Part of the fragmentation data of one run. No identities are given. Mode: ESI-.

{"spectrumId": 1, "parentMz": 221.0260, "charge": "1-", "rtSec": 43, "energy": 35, "mz": [175.0202, 174.0239, 203.0150, 124.0070, 193.0306, 131.0131], "h": [100, 3, 3, 2, 2, 1]}

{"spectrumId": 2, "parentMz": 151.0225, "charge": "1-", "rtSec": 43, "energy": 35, "mz": [105.0169, 104.0205, 131.0133, 89.0241, 87.0063], "h": [100, 4, 2, 1, 1]}

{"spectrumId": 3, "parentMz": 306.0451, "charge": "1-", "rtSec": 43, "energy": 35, "mz": [174.0239, 175.0202, 288.0341, 131.0132, 130.0169, 124.0071, 244.0272, 126.0029, 262.0377, 306.0450, 218.0305, 131.0823, 78.9588, 289.0306, 85.0099, 129.0205, 115.0205, 263.0341], "h": [100, 80, 78, 37, 29, 15, 13, 12, 11, 11, 4, 4, 4, 3, 3, 3, 3, 3]}

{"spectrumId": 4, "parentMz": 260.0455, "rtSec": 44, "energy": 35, "mz": [130.0168, 129.0205, 128.0350, 131.0132, 217.0345, 96.9693, 260.0448, 78.9587, 242.0458, 216.0381, 242.0343, 128.0242, 154.0313, 198.0391, 243.0312, 80.9744, 218.0312], "h": [100, 85, 29, 21, 18, 16, 16, 14, 12, 12, 10, 9, 3, 2, 2, 2, 1]}

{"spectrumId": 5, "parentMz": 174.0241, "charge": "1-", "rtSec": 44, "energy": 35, "mz": [131.0822, 83.0612, 100.0084], "h": [100, 1, 1]}

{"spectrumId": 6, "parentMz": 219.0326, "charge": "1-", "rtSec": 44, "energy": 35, "mz": [173.0275, 87.0063, 78.9587, 174.0238, 101.0048, 201.0158, 164.9836, 200.9429, 131.0133, 154.9470, 96.9599, 172.9574, 104.0351, 156.9358], "h": [100, 81, 26, 12, 10, 10, 8, 8, 6, 6, 3, 3, 2, 2]}

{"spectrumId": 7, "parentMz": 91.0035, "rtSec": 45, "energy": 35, "mz": [78.5177, 55.4872, 51.4512, 71.4251], "h": [100, 77, 75, 74]}

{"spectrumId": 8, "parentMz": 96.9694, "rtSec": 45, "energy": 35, "mz": [78.9588, 96.9693, 79.9570], "h": [100, 8, 3]}

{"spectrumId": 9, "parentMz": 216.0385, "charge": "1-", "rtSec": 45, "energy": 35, "mz": [78.9587, 96.9693, 216.0381, 112.0085, 100.9333, 125.8729, 86.0100, 83.0137, 84.0137, 60.0137, 142.0159, 177.0667, 108.0123, 80.9629, 181.9463], "h": [100, 93, 64, 34, 30, 15, 9, 7, 6, 6, 5, 4, 4, 4, 4]}

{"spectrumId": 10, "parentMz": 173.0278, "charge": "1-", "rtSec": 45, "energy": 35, "mz": [96.9693, 78.9588, 113.0048, 70.9798], "h": [100, 71, 31, 21]}

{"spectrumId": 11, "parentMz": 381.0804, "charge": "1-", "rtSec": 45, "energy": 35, "mz": [124.0070, 131.0133, 249.0591, 231.0482, 78.9587, 345.0587, 79.9570, 205.0522, 319.0620, 85.0100, 169.0309, 187.0416, 105.0166, 125.0240, 363.0054, 149.9920, 149.9802, 175.0200], "h": [100, 21, 16, 16, 12, 6, 6, 5, 5, 4, 4, 4, 3, 3, 3, 3, 3, 3]}

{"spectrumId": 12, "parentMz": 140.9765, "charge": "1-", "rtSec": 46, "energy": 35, "mz": [78.9587, 96.9693, 122.9656, 140.9762], "h": [100, 20, 8, 3]}

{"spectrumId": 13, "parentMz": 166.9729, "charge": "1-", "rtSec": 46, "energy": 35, "mz": [78.9587, 122.9657, 166.9726, 88.0401, 61.9880, 89.0434, 120.0049, 138.0832, 121.9695, 86.9786], "h": [100, 60, 32, 25, 14, 4, 1, 1, 1, 1]}

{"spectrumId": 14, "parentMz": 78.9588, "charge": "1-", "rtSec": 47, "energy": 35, "mz": [78.9587, 62.9638, 53.0660, 56.0514], "h": [100, 5, 1, 1]}

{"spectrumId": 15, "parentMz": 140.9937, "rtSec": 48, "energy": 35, "mz": [78.9587, 96.9693, 122.9657], "h": [100, 23, 7]}

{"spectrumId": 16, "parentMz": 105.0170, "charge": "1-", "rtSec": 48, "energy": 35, "mz": [75.0085, 105.0190, 59.0135, 58.9696], "h": [100, 100, 46, 29]}

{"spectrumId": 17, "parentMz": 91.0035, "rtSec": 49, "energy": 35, "mz": [78.1902, 70.8246, 84.6010, 54.3952, 79.8504, 75.1402, 63.5238, 53.3799], "h": [100, 100, 99, 95, 92, 84, 84, 79]}

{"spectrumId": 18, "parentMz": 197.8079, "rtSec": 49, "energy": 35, "mz": [162.8388, 197.8077, 160.8418, 78.9587], "h": [100, 40, 38, 4]}

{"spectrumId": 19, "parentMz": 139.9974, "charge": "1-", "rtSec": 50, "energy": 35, "mz": [78.9587, 96.9693, 121.9693, 96.9598, 113.8700], "h": [100, 11, 4, 2, 2]}

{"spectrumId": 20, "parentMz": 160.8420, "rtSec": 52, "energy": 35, "mz": [116.9282, 61.9881, 160.8418, 115.0205, 78.9588, 87.0085, 142.9248, 99.9255, 113.0415, 114.0244, 117.9286, 59.0136, 56.8948], "h": [100, 55, 25, 16, 12, 12, 11, 9, 5, 4, 4, 4, 3]}

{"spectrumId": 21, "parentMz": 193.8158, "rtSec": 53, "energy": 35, "mz": [158.8463, 193.8149, 78.9587, 80.9744, 96.9693, 87.0085, 144.0803, 57.0342, 113.9128, 175.9234, 59.0136, 146.9377, 174.8397, 56.9389, 64.0201], "h": [100, 23, 8, 7, 4, 4, 3, 2, 2, 2, 2, 2, 2, 2, 2]}

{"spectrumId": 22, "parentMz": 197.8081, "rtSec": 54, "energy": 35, "mz": [162.8388, 197.8077, 160.8418, 78.9587, 167.0112], "h": [100, 41, 38, 12, 1]}

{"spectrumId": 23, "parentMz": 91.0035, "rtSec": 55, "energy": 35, "mz": [57.6216, 76.6568, 85.7418, 64.4043, 71.6291], "h": [100, 90, 90, 80, 78]}

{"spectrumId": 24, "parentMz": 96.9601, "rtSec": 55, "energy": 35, "mz": [78.9588, 96.9598, 79.9570], "h": [100, 4, 2]}

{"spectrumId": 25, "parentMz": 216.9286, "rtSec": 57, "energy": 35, "mz": [78.9587, 96.9693, 96.9598, 154.8978, 170.8930, 198.9183, 80.9744, 101.0048, 72.0601, 127.8701, 56.9672], "h": [100, 82, 15, 8, 4, 4, 2, 2, 2, 2, 1]}

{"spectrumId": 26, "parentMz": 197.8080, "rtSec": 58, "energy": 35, "mz": [162.8388, 160.8418, 197.8077, 78.9587, 167.0112], "h": [100, 38, 38, 19, 2]}

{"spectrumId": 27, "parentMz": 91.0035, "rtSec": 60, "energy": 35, "mz": [56.6758, 56.7643, 63.7427, 79.6319, 51.5434, 59.1497], "h": [100, 93, 92, 90, 81, 77]}

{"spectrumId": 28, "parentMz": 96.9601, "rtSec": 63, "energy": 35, "mz": [78.9587, 96.9598, 79.9570], "h": [100, 5, 2]}

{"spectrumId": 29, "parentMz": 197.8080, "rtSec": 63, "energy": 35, "mz": [162.8388, 160.8418, 197.8076, 78.9587, 167.0112], "h": [100, 38, 38, 12, 1]}

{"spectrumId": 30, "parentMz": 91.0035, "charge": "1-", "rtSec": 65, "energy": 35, "mz": [73.3047, 60.8165, 87.7235], "h": [100, 100, 93]}

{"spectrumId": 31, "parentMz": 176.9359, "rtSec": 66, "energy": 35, "mz": [78.9587, 158.9251, 176.9356, 75.0902], "h": [100, 5, 4, 3]}

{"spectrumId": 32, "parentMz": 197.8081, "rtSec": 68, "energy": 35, "mz": [162.8388, 197.8077, 160.8418, 78.9587, 167.0111], "h": [100, 40, 37, 13, 2]}

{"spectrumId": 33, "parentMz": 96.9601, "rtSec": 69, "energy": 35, "mz": [78.9588, 96.9598, 79.9570], "h": [100, 9, 4]}

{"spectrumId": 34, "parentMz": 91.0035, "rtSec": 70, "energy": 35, "mz": [72.9927, 72.3543, 58.7742, 85.0710], "h": [100, 75, 73, 68]}

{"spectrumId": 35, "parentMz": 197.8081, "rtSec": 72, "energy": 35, "mz": [162.8388, 197.8077, 160.8418, 78.9587, 167.0112], "h": [100, 41, 37, 11, 2]}

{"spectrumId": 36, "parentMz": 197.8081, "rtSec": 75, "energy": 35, "mz": [162.8388, 197.8077, 160.8418, 78.9587, 167.0111], "h": [100, 43, 38, 10, 1]}

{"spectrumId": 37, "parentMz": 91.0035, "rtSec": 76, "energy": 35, "mz": [72.9928, 87.0987, 79.9930], "h": [100, 92, 71]}

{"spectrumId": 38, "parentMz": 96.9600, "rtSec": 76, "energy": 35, "mz": [78.9587, 96.9598, 79.9570], "h": [100, 15, 6]}

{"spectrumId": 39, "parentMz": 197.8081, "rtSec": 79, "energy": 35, "mz": [162.8388, 197.8077, 160.8418, 78.9587, 167.0110], "h": [100, 39, 37, 9, 1]}

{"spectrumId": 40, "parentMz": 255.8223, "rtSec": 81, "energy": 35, "mz": [219.8452, 78.9587, 149.9861, 184.8763, 149.9765, 129.8670, 149.9949, 96.9692, 149.9671, 125.8730, 89.9690, 150.0142, 150.0045, 75.9518], "h": [100, 10, 7, 7, 6, 5, 4, 4, 3, 3, 3, 3, 3, 2]}

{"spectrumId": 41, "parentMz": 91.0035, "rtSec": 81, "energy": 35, "mz": [62.4348, 64.3818, 87.0827, 83.8508, 73.5494], "h": [100, 80, 77, 77, 68]}

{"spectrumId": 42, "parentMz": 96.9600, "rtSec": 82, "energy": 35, "mz": [78.9587, 96.9598, 79.9570], "h": [100, 13, 6]}

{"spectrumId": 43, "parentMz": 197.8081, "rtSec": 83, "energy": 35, "mz": [162.8387, 197.8077, 160.8417, 78.9587, 167.0112], "h": [100, 40, 37, 8, 1]}

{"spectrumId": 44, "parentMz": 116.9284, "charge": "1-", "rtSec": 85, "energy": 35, "mz": [99.9255, 116.9282, 80.9744, 73.0292, 78.9588], "h": [100, 86, 9, 8, 3]}

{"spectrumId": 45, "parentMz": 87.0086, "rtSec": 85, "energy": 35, "mz": [87.0085, 68.9394, 50.9674, 53.0549], "h": [100, 28, 20, 19]}

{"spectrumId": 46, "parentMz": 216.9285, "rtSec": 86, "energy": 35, "mz": [78.9587, 96.9693, 96.9598, 154.8980, 170.8931, 127.8699, 198.9174, 64.9891, 199.8257, 59.0655, 76.9510], "h": [100, 80, 38, 13, 10, 7, 4, 2, 2, 2, 2]}

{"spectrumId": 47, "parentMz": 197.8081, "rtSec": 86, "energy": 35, "mz": [162.8388, 197.8077, 160.8418, 78.9587, 167.0112], "h": [100, 42, 37, 8, 1]}

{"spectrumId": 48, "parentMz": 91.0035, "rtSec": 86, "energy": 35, "mz": [72.9928, 61.1362, 52.6406, 71.3636, 73.3417, 85.0726], "h": [100, 58, 52, 50, 49, 48]}

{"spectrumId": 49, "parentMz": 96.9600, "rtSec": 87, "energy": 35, "mz": [78.9588, 96.9598, 79.9570], "h": [100, 12, 5]}

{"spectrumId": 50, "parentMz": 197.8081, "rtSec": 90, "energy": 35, "mz": [162.8387, 197.8076, 160.8417, 78.9587, 167.0111], "h": [100, 41, 37, 8, 1]}

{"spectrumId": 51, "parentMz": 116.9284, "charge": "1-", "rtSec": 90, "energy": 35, "mz": [99.9255, 116.9282, 73.0291, 80.9743, 71.0500], "h": [100, 88, 10, 4, 1]}

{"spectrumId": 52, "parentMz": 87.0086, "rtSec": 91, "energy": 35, "mz": [87.0085, 57.0143, 81.9701, 78.0809], "h": [100, 26, 23, 23]}

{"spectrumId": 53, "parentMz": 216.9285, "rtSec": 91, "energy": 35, "mz": [78.9587, 96.9693, 96.9598, 154.8980, 127.8700, 149.9889, 170.8931, 149.9811, 80.9743, 149.9970, 128.8704, 170.8845, 149.9619, 155.9021, 149.9706, 83.9423, 149.9532], "h": [100, 82, 56, 14, 14, 8, 7, 5, 5, 5, 5, 4, 4, 4, 4, 4, 4]}

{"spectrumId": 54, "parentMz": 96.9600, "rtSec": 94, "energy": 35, "mz": [78.9587, 96.9598, 79.9570], "h": [100, 23, 11]}

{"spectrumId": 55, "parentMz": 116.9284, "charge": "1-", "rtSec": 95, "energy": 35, "mz": [99.9254, 116.9281, 73.0292, 80.9744, 59.0136, 71.0500], "h": [100, 85, 8, 3, 2, 1]}

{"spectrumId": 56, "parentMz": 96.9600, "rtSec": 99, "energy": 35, "mz": [78.9587, 96.9598, 79.9570], "h": [100, 45, 21]}

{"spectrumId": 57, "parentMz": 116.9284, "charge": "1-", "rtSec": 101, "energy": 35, "mz": [99.9255, 116.9282, 73.0292, 80.9744], "h": [100, 77, 8, 3]}

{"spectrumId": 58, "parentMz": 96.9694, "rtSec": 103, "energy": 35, "mz": [78.9587, 79.9570, 96.9693], "h": [100, 30, 8]}

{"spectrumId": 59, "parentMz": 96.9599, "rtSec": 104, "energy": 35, "mz": [78.9587, 96.9598, 79.9570], "h": [100, 70, 31]}

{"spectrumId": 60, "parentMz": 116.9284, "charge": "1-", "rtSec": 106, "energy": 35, "mz": [99.9255, 116.9282, 73.0292, 80.9745, 59.0136, 71.0498], "h": [100, 85, 9, 3, 1, 1]}

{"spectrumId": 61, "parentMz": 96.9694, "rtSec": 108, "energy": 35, "mz": [78.9587, 79.9570], "h": [100, 38]}

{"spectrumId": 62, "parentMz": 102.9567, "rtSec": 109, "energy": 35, "mz": [59.0135, 101.0508, 87.9193, 61.9567], "h": [100, 62, 61, 60]}

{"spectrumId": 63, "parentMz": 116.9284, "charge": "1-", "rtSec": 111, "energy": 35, "mz": [99.9254, 116.9282, 73.0291, 80.9746], "h": [100, 80, 10, 1]}

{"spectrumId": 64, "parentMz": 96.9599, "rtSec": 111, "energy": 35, "mz": [78.9587, 96.9598, 79.9570], "h": [100, 96, 47]}

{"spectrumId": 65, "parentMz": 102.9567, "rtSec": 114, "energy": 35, "mz": [59.0136, 57.0342, 91.0511], "h": [100, 76, 33]}

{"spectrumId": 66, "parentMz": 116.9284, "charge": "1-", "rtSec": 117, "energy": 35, "mz": [99.9255, 116.9282, 73.0292, 71.0499], "h": [100, 81, 20, 1]}

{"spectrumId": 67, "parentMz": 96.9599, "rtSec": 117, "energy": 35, "mz": [96.9598, 78.9587, 79.9570], "h": [100, 92, 47]}

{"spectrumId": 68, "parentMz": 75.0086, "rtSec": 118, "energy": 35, "mz": [75.0084, 72.9928], "h": [100, 7]}

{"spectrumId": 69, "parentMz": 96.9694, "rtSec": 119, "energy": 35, "mz": [78.9587, 79.9570], "h": [100, 52]}

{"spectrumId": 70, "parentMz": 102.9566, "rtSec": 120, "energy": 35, "mz": [59.0135, 57.0343, 74.9616, 90.8779], "h": [100, 72, 45, 37]}

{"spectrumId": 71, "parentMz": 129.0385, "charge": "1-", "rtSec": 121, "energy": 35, "mz": [129.0384, 85.0293, 59.9281], "h": [100, 26, 22]}

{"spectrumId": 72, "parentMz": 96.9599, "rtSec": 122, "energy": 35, "mz": [96.9598, 78.9587, 79.9571], "h": [100, 84, 48]}

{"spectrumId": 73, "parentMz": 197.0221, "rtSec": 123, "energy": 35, "mz": [78.9587, 162.8389, 167.0115, 197.0222, 160.8418, 116.9285, 151.0260, 91.9118, 106.9897, 128.0351, 129.0385, 105.0191, 130.9918, 150.9797, 110.9552, 91.0394, 85.9207, 64.9983], "h": [100, 40, 13, 11, 10, 7, 6, 5, 5, 5, 5, 4, 4, 4, 3, 3, 3, 3]}

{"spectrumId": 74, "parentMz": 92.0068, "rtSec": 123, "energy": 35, "mz": [75.6433, 76.5349, 64.7110, 61.3155, 50.4186, 79.7460, 82.1404], "h": [100, 94, 93, 89, 87, 87, 83]}

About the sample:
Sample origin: Homo sapiens
Acquired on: Thermo Fusion Tribrid Orbitrap
Clinical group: non-IBD control
Material: colon biopsy
Treatment: none (non-IBD control)
Run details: chromatography: Reversed phase; ACQUITY UPLC CSH C18 (100 x 1 mm, 1.7 um); sample source: Biopsy; factor: Control
Data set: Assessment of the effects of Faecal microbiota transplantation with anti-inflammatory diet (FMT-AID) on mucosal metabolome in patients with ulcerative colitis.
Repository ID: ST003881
